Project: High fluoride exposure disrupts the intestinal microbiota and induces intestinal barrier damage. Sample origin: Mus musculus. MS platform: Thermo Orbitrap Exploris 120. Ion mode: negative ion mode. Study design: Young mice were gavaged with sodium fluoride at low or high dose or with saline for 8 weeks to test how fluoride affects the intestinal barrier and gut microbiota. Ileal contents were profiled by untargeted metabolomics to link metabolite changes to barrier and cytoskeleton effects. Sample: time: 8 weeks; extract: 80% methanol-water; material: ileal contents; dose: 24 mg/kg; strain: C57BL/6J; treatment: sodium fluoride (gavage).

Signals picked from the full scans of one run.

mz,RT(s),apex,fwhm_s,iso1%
607.129,234,1.9e6,2,-
721.308,234,1.9e6,2,68
609.386,234,1.8e6,1,-
243.077,234,1.6e6,1,-
207.994,234,1.5e6,3,-
343.211,234,1.4e6,3,-
644.309,234,1.2e6,2,-
383.170,234,1.1e6,1,-
501.251,234,4.8e5,1,-
439.160,235,1.4e6,1,-
547.295,235,7.4e5,2,-
199.996,235,6.4e5,2,-
249.080,235,1.5e6,4,-
557.289,235,1.5e6,1,-
291.090,235,1.4e6,2,-
514.449,235,2.1e6,1,-
393.194,236,2.4e6,1,-
329.105,236,2.9e6,3,-
515.589,237,2.4e6,2,-
128.697,237,1.7e6,3,-
542.279,239,3.6e6,3,-
837.337,241,2.1e6,3,-
526.245,242,3.1e6,4,-
128.319,243,3.3e6,2,-
269.045,243,2.4e6,4,-
128.319,244,3.4e6,3,-
834.318,244,3.8e6,3,-
352.121,244,1.9e6,3,-
592.225,245,2.2e6,6,-
128.065,245,2.9e6,4,-
350.996,245,2.2e6,5,-
87.009,245,2.1e6,7,-
366.101,246,3.0e6,4,-
646.325,246,1.9e6,3,-
609.387,246,1.2e6,1,-
529.266,247,2.5e6,7,-
393.064,247,2.2e6,4,-
207.050,247,1.6e6,6,-
482.257,247,1.5e6,2,-
997.585,247,2.9e6,1,-
161.045,247,1.6e6,4,-
890.345,247,1.1e6,2,-
411.205,248,2.5e6,3,-
415.197,248,1.8e6,3,-
294.600,248,1.8e6,3,-
116.928,248,1.3e6,2,-
512.573,248,3.2e6,3,-
179.055,248,1.1e6,1,-
511.974,249,1.8e6,3,-
490.225,249,1.7e6,1,-
75.009,249,1.6e6,4,-
423.644,249,3.7e6,1,-
236.096,249,1.5e6,1,-
469.280,250,3.6e6,2,-
405.157,250,2.7e6,4,-
660.341,250,2.5e6,2,-
545.278,250,3.8e6,3,-
526.284,250,2.7e6,1,-
473.257,250,2.7e6,2,-
124.573,250,1.8e6,3,-
482.259,250,1.7e6,2,-
561.308,250,2.1e6,2,-
418.226,251,3.2e6,5,-
389.162,252,2.5e6,3,-
499.316,252,3.5e6,3,-
128.697,254,2.4e6,8,-
515.208,256,3.7e6,6,-
938.567,256,2.6e6,2,-
512.249,257,1.4e6,3,-
922.571,258,3.8e6,1,58
512.293,258,2.5e6,3,-
453.284,258,3.0e6,3,-
936.549,258,2.0e6,2,-
496.249,258,1.9e6,2,-
554.765,258,1.5e6,3,-
521.323,259,2.2e6,2,-
87.009,259,2.8e6,22,-
514.160,259,2.3e6,3,-
108.620,259,1.5e6,2,-
408.176,260,2.1e6,6,-
296.110,260,3.2e6,13,-
592.224,260,1.1e6,4,-
645.326,260,1.7e6,2,-
321.043,260,1.6e6,2,-
514.132,260,1.5e6,3,-
516.340,260,7.7e5,2,-
542.279,260,2.6e6,5,-
535.337,260,2.1e6,3,-
377.069,260,1.1e6,3,-
537.722,261,3.3e6,3,71
535.272,261,1.4e6,3,-
663.338,261,1.6e6,3,-
286.603,262,2.1e6,9,-
515.325,262,2.1e6,2,-
567.317,262,1.1e6,2,-
492.294,262,9.8e5,2,-
526.283,262,1.3e6,5,-
582.271,262,1.2e6,4,-
461.229,262,9.7e5,3,-
420.242,262,9.3e5,2,-
403.269,262,3.7e6,3,-
345.227,262,2.9e6,3,-
461.735,262,1.1e6,2,-
429.212,262,1.8e6,2,-
540.299,262,7.8e5,1,-
918.557,262,7.5e5,1,-
124.069,262,5.6e5,2,-
938.564,263,2.4e6,3,-
464.300,263,1.1e6,3,-
365.232,263,2.4e6,2,28
460.728,263,1.5e6,3,-
439.280,263,1.3e6,3,-
639.298,263,1.1e6,6,-
467.241,263,1.1e6,5,-
424.277,263,1.0e6,2,-
391.161,263,6.4e5,4,-
609.362,263,6.2e5,2,-
621.798,264,2.6e6,4,70
387.147,264,2.1e6,6,-
393.174,264,1.5e6,8,-
702.313,264,1.4e6,5,-
656.273,264,1.2e6,4,-
605.253,264,8.5e5,4,-
553.336,264,3.1e6,2,40
557.334,264,2.9e6,8,-
993.606,264,1.6e6,3,59
298.617,264,1.6e6,6,-
502.289,264,1.3e6,4,-
521.322,264,1.2e6,2,-
573.788,264,1.0e6,2,78
503.249,264,7.9e5,4,-
547.384,264,7.5e5,3,-
840.397,264,6.9e5,2,-
294.601,264,1.4e6,5,-
416.210,264,5.9e5,6,-
547.293,264,3.4e6,8,32
701.310,264,3.1e6,4,-
599.342,264,1.8e6,3,42
936.548,264,1.6e6,3,69
515.337,264,1.5e6,3,-
479.300,264,6.9e5,3,-
663.370,264,6.9e5,2,-
71.927,264,5.7e5,3,-
977.614,264,5.4e5,2,-
128.823,264,4.6e5,1,-
620.791,265,2.7e6,2,66
544.276,265,1.9e6,2,67
991.590,265,1.9e6,3,48
508.272,265,1.5e6,5,-
498.325,265,1.5e6,3,-
571.289,265,1.0e6,16,-
545.776,265,9.1e5,2,-
388.150,265,6.5e5,4,-
415.179,265,6.0e5,8,-
421.258,265,3.7e6,2,23
535.271,265,1.5e6,1,44
393.173,265,1.5e6,3,-
645.326,265,1.5e6,3,-
507.750,265,1.1e6,3,-
582.248,265,8.6e5,3,-
975.596,265,8.6e5,2,-
493.316,265,8.5e5,3,-
129.055,265,8.2e5,19,-
483.258,265,6.7e5,3,-
497.202,265,5.0e5,2,-
590.245,265,2.7e6,4,30
495.223,265,2.2e6,2,-
543.261,265,1.8e6,6,37
271.060,265,1.1e6,2,-
906.574,266,3.2e6,3,61
582.793,266,1.4e6,2,-
495.333,266,8.8e5,3,-
503.187,266,8.2e5,4,-
448.306,266,7.4e5,2,-
391.248,266,6.1e5,1,-
371.152,266,4.6e5,5,-
675.337,266,2.9e6,3,39
251.095,266,2.5e6,6,20
548.244,266,1.9e6,4,34
443.256,266,1.7e6,3,-
918.539,266,1.0e6,4,53
509.759,266,7.9e5,4,-
287.105,266,7.2e5,4,-
304.614,266,5.5e5,5,-
712.900,266,5.2e5,2,-
815.566,266,2.6e6,2,53
341.072,266,1.3e6,5,-
199.996,266,1.3e6,3,-
831.560,266,1.2e6,3,-
449.182,266,9.7e5,3,-
525.214,266,8.6e5,2,-
496.334,266,6.2e5,3,-
402.231,266,6.1e5,4,-
441.296,266,5.6e5,2,-
978.631,266,5.2e5,2,-
909.502,266,5.0e5,1,-
462.744,266,3.5e6,2,61
819.491,266,2.7e6,2,42
431.642,266,2.4e6,2,44
367.225,266,1.9e6,2,40
